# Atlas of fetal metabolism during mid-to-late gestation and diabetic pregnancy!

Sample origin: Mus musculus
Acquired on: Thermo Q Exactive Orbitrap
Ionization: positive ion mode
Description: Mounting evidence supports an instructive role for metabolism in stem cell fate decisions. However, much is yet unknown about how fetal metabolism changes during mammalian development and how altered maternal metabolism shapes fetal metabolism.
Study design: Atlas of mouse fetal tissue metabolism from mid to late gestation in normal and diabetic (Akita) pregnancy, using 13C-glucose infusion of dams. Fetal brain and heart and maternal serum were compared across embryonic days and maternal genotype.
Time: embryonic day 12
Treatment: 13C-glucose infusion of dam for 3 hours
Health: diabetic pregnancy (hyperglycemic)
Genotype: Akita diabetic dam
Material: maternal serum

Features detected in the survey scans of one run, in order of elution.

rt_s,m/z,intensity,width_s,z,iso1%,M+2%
219,221.1480,1.8e4,29,-,-,-
219,233.1124,1.6e4,35,-,-,-
222,171.0759,2.0e5,48,-,-,-
222,136.0614,1.3e5,29,-,-,-
222,259.0526,1.2e5,54,1,18,-
222,126.0660,7.6e4,42,-,-,-
222,90.0553,6.9e4,48,-,-,-
222,271.0915,6.7e4,38,-,-,-
222,139.0420,5.9e4,32,-,-,-
222,210.1331,5.6e4,38,-,-,-
222,165.0753,3.9e4,48,-,-,-
222,291.1538,3.8e4,48,-,-,-
222,371.1576,3.7e4,29,-,-,-
222,166.0775,3.5e4,16,-,-,-
222,380.1641,3.2e4,32,-,-,-
222,162.0545,2.5e4,19,-,-,-
222,222.1330,2.4e4,32,-,-,-
222,160.0600,2.3e4,19,-,-,-
222,217.1540,1.8e4,22,-,-,-
222,151.0419,1.8e4,23,-,-,-
226,180.0860,2.8e5,35,1,8,-
226,176.0700,2.6e5,32,1,11,-
226,114.0787,1.3e5,13,-,-,-
226,182.1018,7.1e4,45,-,-,-
226,205.0813,6.7e4,29,-,-,-
226,114.0611,6.4e4,29,-,-,-
226,192.0859,6.2e4,73,-,-,-
226,255.1438,5.7e4,48,-,-,-
226,186.0755,5.7e4,42,-,-,-
226,190.0140,5.2e4,38,-,-,-
226,262.1278,4.8e4,61,-,-,-
226,234.9818,3.1e4,32,-,-,-
226,347.1909,2.9e4,48,-,-,-
226,182.0475,2.3e4,13,-,-,-
226,74.0605,2.3e4,73,-,-,-
226,264.1068,2.2e4,45,-,-,-
229,168.0319,1.7e5,32,-,-,-
229,328.1377,8.7e4,57,-,-,-
229,333.1755,5.1e4,23,-,-,-
229,334.1579,3.3e4,51,-,-,-
